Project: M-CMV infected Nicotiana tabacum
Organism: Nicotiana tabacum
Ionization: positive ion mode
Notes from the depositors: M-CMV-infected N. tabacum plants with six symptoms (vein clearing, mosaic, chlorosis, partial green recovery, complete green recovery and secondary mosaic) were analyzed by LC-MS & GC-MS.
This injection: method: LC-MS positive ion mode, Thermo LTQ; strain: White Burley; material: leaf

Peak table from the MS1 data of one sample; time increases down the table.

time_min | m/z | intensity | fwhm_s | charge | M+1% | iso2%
0.02 | 296.8 | 2.2e4 | 2 | - | - | -
0.02 | 295.9 | 1.9e4 | 2 | - | - | -
0.02 | 364.8 | 1.2e4 | 2 | - | - | -
0.02 | 379.2 | 1.2e4 | 2 | 1 | 30 | -
0.02 | 272.9 | 1.1e4 | 2 | - | - | -
0.02 | 299.0 | 9.6e3 | 2 | - | - | -
0.02 | 308.9 | 9.6e3 | 2 | - | - | -
0.02 | 337.0 | 9.0e3 | 2 | - | - | -
0.50 | 214.1 | 1.0e4 | 5 | - | - | -
0.51 | 266.1 | 1.2e4 | 6 | - | - | -
0.52 | 350.6 | 1.7e4 | 3 | - | - | -
0.52 | 559.0 | 1.6e4 | 7 | - | - | -
0.52 | 447.0 | 1.6e4 | 6 | - | - | -
0.52 | 498.4 | 1.5e4 | 2 | - | - | -
0.52 | 477.4 | 1.2e4 | 5 | - | - | -
0.52 | 604.9 | 1.2e4 | 3 | - | - | -
0.52 | 597.9 | 1.0e4 | 2 | - | - | -
0.52 | 422.8 | 1.0e4 | 2 | - | - | -
0.52 | 571.1 | 9.4e3 | 1 | - | - | -
0.53 | 502.6 | 2.6e4 | 3 | - | - | -
0.53 | 196.8 | 2.4e4 | 4 | - | - | -
0.53 | 417.2 | 2.2e4 | 2 | - | - | -
0.53 | 444.1 | 2.0e4 | 6 | - | - | -
0.53 | 519.0 | 1.9e4 | 3 | - | - | -
0.53 | 483.2 | 1.9e4 | 3 | - | - | -
0.53 | 760.3 | 1.8e4 | 1 | - | - | -
0.53 | 724.7 | 1.7e4 | 4 | - | - | -
0.53 | 126.0 | 1.6e4 | 6 | - | - | -
0.53 | 452.0 | 1.5e4 | 3 | - | - | -
0.53 | 610.3 | 1.3e4 | 2 | - | - | -
0.53 | 379.1 | 1.3e4 | 2 | - | - | -
0.53 | 415.0 | 1.3e4 | 2 | - | - | -
0.53 | 732.9 | 1.1e4 | 8 | - | - | -
0.53 | 746.2 | 1.1e4 | 3 | - | - | -
0.53 | 591.9 | 1.1e4 | 3 | - | - | -
0.53 | 876.5 | 9.6e3 | 3 | - | - | -
0.53 | 635.6 | 9.4e3 | 1 | - | - | -
0.53 | 443.0 | 3.9e4 | 5 | - | - | -
0.53 | 265.0 | 3.6e4 | 2 | - | - | -
0.53 | 203.2 | 3.5e4 | 6 | - | - | -
0.53 | 349.7 | 3.4e4 | 3 | - | - | -
0.53 | 416.5 | 3.2e4 | 5 | - | - | -
0.53 | 178.0 | 3.1e4 | 6 | - | - | -
0.53 | 668.1 | 2.1e4 | 6 | - | - | -
0.53 | 725.8 | 2.1e4 | 6 | - | - | -
0.53 | 494.9 | 1.9e4 | 2 | - | - | -
0.53 | 420.2 | 1.9e4 | 4 | - | - | -
0.53 | 303.7 | 1.8e4 | 3 | - | - | -
0.53 | 672.0 | 1.8e4 | 5 | - | - | -
0.53 | 569.0 | 1.7e4 | 6 | - | - | -
0.53 | 804.9 | 1.7e4 | 4 | - | - | -
0.53 | 271.1 | 1.6e4 | 3 | - | - | -
0.53 | 538.7 | 1.5e4 | 2 | - | - | -
0.53 | 711.1 | 1.4e4 | 6 | - | - | -
0.53 | 677.8 | 1.4e4 | 4 | - | - | -
0.53 | 488.9 | 1.4e4 | 3 | - | - | -
0.53 | 375.7 | 1.4e4 | 2 | - | - | -
0.53 | 609.8 | 1.4e4 | 6 | - | - | -
0.53 | 648.0 | 1.3e4 | 3 | - | - | -
0.53 | 705.8 | 1.2e4 | 3 | - | - | -
0.53 | 345.3 | 1.1e4 | 3 | - | - | -
0.53 | 376.6 | 1.1e4 | 4 | - | - | -
0.53 | 651.3 | 9.9e3 | 4 | - | - | -
0.53 | 473.3 | 8.9e3 | 4 | - | - | -
0.54 | 248.1 | 5.6e4 | 4 | - | - | -
0.54 | 254.1 | 3.1e4 | 5 | - | - | -
0.54 | 727.9 | 2.8e4 | 5 | 1 | 58 | -
0.54 | 274.2 | 2.1e4 | 4 | - | - | -
0.54 | 267.0 | 1.9e4 | 5 | - | - | -
0.54 | 305.0 | 1.9e4 | 6 | - | - | -
0.54 | 476.8 | 1.8e4 | 3 | - | - | -
0.54 | 514.2 | 1.7e4 | 4 | - | - | -
0.54 | 425.0 | 1.7e4 | 4 | - | - | -
0.54 | 482.1 | 1.7e4 | 4 | - | - | -
0.54 | 751.7 | 1.5e4 | 6 | - | - | -
0.54 | 663.4 | 1.5e4 | 5 | - | - | -
0.54 | 512.2 | 1.4e4 | 5 | - | - | -
0.54 | 496.0 | 1.4e4 | 3 | - | - | -
0.54 | 480.4 | 1.4e4 | 2 | - | - | -
0.54 | 508.2 | 1.4e4 | 3 | - | - | -
0.54 | 797.9 | 1.4e4 | 3 | - | - | -
0.54 | 566.8 | 1.3e4 | 4 | - | - | -
0.54 | 791.8 | 1.3e4 | 4 | - | - | -
0.54 | 820.4 | 1.2e4 | 4 | - | - | -
0.54 | 716.7 | 1.0e4 | 4 | - | - | -
0.54 | 795.0 | 9.6e3 | 3 | - | - | -
0.54 | 441.0 | 9.6e3 | 3 | - | - | -
0.55 | 162.4 | 5.1e4 | 3 | - | - | -
0.55 | 703.0 | 4.9e4 | 4 | 1 | 51 | -
0.55 | 251.7 | 4.9e4 | 5 | - | - | -
0.55 | 232.3 | 4.5e4 | 3 | - | - | -
0.55 | 380.7 | 2.6e4 | 4 | - | - | -
0.55 | 623.8 | 2.6e4 | 5 | - | - | -
0.55 | 175.8 | 2.5e4 | 4 | - | - | -
0.55 | 776.6 | 2.3e4 | 4 | - | - | -
0.55 | 302.9 | 2.3e4 | 2 | - | - | -
0.55 | 717.1 | 2.0e4 | 5 | - | - | -
0.55 | 584.2 | 2.0e4 | 4 | - | - | -
0.55 | 215.0 | 1.7e4 | 8 | - | - | -
0.55 | 478.5 | 1.6e4 | 5 | - | - | -
